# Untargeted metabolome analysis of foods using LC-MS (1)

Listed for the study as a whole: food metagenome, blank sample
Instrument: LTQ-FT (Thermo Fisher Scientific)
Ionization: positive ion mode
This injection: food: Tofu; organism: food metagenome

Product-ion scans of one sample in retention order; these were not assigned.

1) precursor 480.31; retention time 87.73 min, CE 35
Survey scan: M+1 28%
| m/z | rel. int. |
|---|---|
| 265.2342 | 2 |
| 308.1985 | 2 |
| 329.0490 | 2 |
| 349.7117 | 1 |
| 359.1098 | 1 |
| 376.3029 | 3 |
| 382.4331 | 1 |
| 385.6677 | 1 |
| 419.1516 | 4 |
| 420.2959 | 1 |
| 426.1151 | 2 |
| 436.8515 | 1 |
| 449.0674 | 2 |
| 462.2139 | 100 |
| 463.2851 | 5 |

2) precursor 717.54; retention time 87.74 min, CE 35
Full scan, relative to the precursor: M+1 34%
| m/z | rel. int. |
|---|---|
| 317.0403 | 6 |
| 351.2286 | 7 |
| 422.4937 | 24 |
| 455.5262 | 8 |
| 468.7850 | 64 |
| 505.6791 | 32 |
| 526.3986 | 18 |
| 527.5668 | 33 |
| 545.3168 | 51 |
| 573.4416 | 17 |
| 579.2505 | 26 |
| 591.5970 | 14 |
| 593.3635 | 32 |
| 594.5845 | 21 |
| 596.5207 | 27 |
| 606.2980 | 39 |
| 613.3755 | 18 |
| 619.5749 | 27 |
| 643.6072 | 18 |
| 651.0493 | 31 |
| 655.0524 | 44 |
| 657.6668 | 7 |
| 663.7678 | 54 |
| 671.3101 | 13 |
| 673.6296 | 51 |
| 681.4835 | 13 |
| 699.6060 | 100 |
| 700.2725 | 6 |

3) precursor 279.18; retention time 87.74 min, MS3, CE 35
| m/z | rel. int. |
|---|---|
| 94.8106 | 9 |
| 97.0449 | 8 |
| 107.0876 | 15 |
| 108.9536 | 20 |
| 118.8812 | 16 |
| 122.7749 | 8 |
| 133.1131 | 8 |
| 135.0988 | 16 |
| 136.8779 | 28 |
| 140.7917 | 12 |
| 144.9511 | 17 |
| 147.1553 | 11 |
| 152.8465 | 10 |
| 161.1107 | 21 |
| 163.3788 | 20 |
| 165.3737 | 20 |
| 168.8723 | 21 |
| 171.1885 | 9 |
| 177.1961 | 9 |
| 182.9922 | 49 |
| 195.0171 | 10 |
| 197.1237 | 11 |
| 203.0482 | 19 |
| 221.1880 | 100 |
| 235.5291 | 11 |
| 237.2578 | 26 |
| 243.2908 | 44 |
| 261.2034 | 89 |

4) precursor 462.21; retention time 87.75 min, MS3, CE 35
| m/z | rel. int. |
|---|---|
| 155.0676 | 28 |
| 265.3230 | 11 |
| 308.2893 | 16 |
| 317.3581 | 6 |
| 335.0095 | 4 |
| 339.5160 | 4 |
| 389.0069 | 6 |
| 395.1477 | 8 |
| 419.2965 | 100 |
| 444.3026 | 39 |

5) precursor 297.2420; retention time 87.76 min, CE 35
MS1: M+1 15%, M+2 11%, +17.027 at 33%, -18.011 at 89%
| m/z | rel. int. |
|---|---|
| 123.1250 | 1 |
| 139.0734 | 1 |
| 151.0204 | 1 |
| 153.0135 | 1 |
| 169.0032 | 2 |
| 183.0746 | 3 |
| 196.9733 | 6 |
| 199.1787 | 2 |
| 209.1381 | 1 |
| 211.1214 | 4 |
| 221.2012 | 2 |
| 223.0792 | 1 |
| 225.0630 | 4 |
| 233.1886 | 2 |
| 237.1573 | 4 |
| 239.1277 | 11 |
| 243.2884 | 2 |
| 251.1486 | 4 |
| 253.2541 | 1 |
| 255.2106 | 2 |
| 257.0841 | 1 |
| 279.1592 | 100 |
| 279.7811 | 1 |

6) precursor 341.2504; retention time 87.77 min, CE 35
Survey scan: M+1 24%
| m/z | rel. int. |
|---|---|
| 121.0431 | 2 |
| 135.1730 | 1 |
| 143.0621 | 1 |
| 151.1604 | 1 |
| 157.0000 | 1 |
| 172.9552 | 2 |
| 182.9875 | 3 |
| 187.0922 | 2 |
| 223.1728 | 1 |
| 247.2867 | 5 |
| 259.2243 | 1 |
| 285.2477 | 1 |
| 299.2893 | 2 |
| 305.2405 | 7 |
| 313.3242 | 2 |
| 323.2715 | 100 |

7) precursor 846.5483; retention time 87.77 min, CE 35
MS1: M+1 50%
| m/z | rel. int. |
|---|---|
| 457.1315 | 21 |
| 485.5639 | 5 |
| 537.3899 | 4 |
| 646.5806 | 3 |
| 647.8576 | 9 |
| 688.4945 | 14 |
| 689.3740 | 17 |
| 705.5910 | 7 |
| 715.2925 | 2 |
| 728.4886 | 76 |
| 729.5251 | 45 |
| 746.6102 | 5 |
| 747.5944 | 9 |
| 789.5795 | 6 |
| 792.3063 | 11 |
| 793.1527 | 3 |
| 794.0035 | 7 |
| 801.2103 | 5 |
| 810.5904 | 61 |
| 811.5849 | 86 |
| 828.5662 | 100 |
| 829.6221 | 93 |

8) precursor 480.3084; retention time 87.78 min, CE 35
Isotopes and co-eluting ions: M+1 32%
| m/z | rel. int. |
|---|---|
| 308.3666 | 1 |
| 311.1130 | 1 |
| 339.3663 | 52 |
| 419.1525 | 2 |
| 435.2918 | 1 |
| 445.4526 | 1 |
| 462.2425 | 100 |
| 463.2395 | 2 |

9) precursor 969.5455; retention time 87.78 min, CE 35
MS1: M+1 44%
| m/z | rel. int. |
|---|---|
| 287.8851 | 21 |
| 389.1336 | 10 |
| 463.1223 | 65 |
| 581.3599 | 25 |
| 583.4156 | 35 |
| 607.4029 | 50 |
| 620.8050 | 21 |
| 632.9304 | 16 |
| 649.2741 | 9 |
| 666.7944 | 30 |
| 686.9536 | 34 |
| 753.3190 | 32 |
| 764.1627 | 17 |
| 823.2192 | 54 |
| 830.3707 | 28 |
| 869.9491 | 20 |
| 881.6511 | 22 |
| 898.8148 | 20 |
| 914.2932 | 10 |
| 950.9269 | 100 |

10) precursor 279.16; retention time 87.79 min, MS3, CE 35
| m/z | rel. int. |
|---|---|
| 95.0328 | 8 |
| 104.9859 | 12 |
| 107.1007 | 5 |
| 111.0805 | 5 |
| 112.7865 | 13 |
| 123.0371 | 11 |
| 133.0559 | 3 |
| 135.2468 | 3 |
| 141.1389 | 12 |
| 145.1652 | 6 |
| 149.1010 | 8 |
| 151.0607 | 9 |
| 154.9736 | 10 |
| 161.1365 | 9 |
| 163.2342 | 8 |
| 165.0972 | 8 |
| 169.0985 | 14 |
| 175.0645 | 9 |
| 183.1263 | 18 |
| 185.1131 | 4 |
| 187.1624 | 7 |
| 201.4598 | 6 |
| 203.1139 | 14 |
| 219.3412 | 7 |
| 221.0740 | 29 |
| 237.1877 | 17 |
| 243.1634 | 31 |
| 261.3219 | 100 |

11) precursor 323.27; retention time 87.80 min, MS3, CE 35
| m/z | rel. int. |
|---|---|
| 102.6772 | 4 |
| 124.9889 | 7 |
| 130.9579 | 7 |
| 132.6017 | 3 |
| 133.2642 | 4 |
| 145.1491 | 4 |
| 154.8211 | 5 |
| 163.0368 | 8 |
| 169.0432 | 15 |
| 170.9595 | 7 |
| 183.0313 | 50 |
| 185.2435 | 3 |
| 197.1349 | 26 |
| 205.1831 | 11 |
| 210.9747 | 4 |
| 215.1568 | 3 |
| 217.3142 | 3 |
| 224.9660 | 5 |
| 241.3582 | 3 |
| 243.2312 | 3 |
| 245.2907 | 12 |
| 247.0670 | 20 |
| 265.2747 | 14 |
| 277.3009 | 5 |
| 287.2577 | 8 |
| 295.3463 | 11 |
| 299.0637 | 6 |
| 305.2997 | 100 |

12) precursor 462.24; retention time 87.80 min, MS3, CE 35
| m/z | rel. int. |
|---|---|
| 139.1015 | 3 |
| 155.2031 | 9 |
| 194.1285 | 2 |
| 247.2479 | 9 |
| 265.2922 | 24 |
| 279.1001 | 4 |
| 308.3791 | 6 |
| 339.2725 | 3 |
| 349.1158 | 3 |
| 386.7002 | 3 |
| 419.2679 | 100 |
| 433.5256 | 4 |
| 444.3256 | 8 |
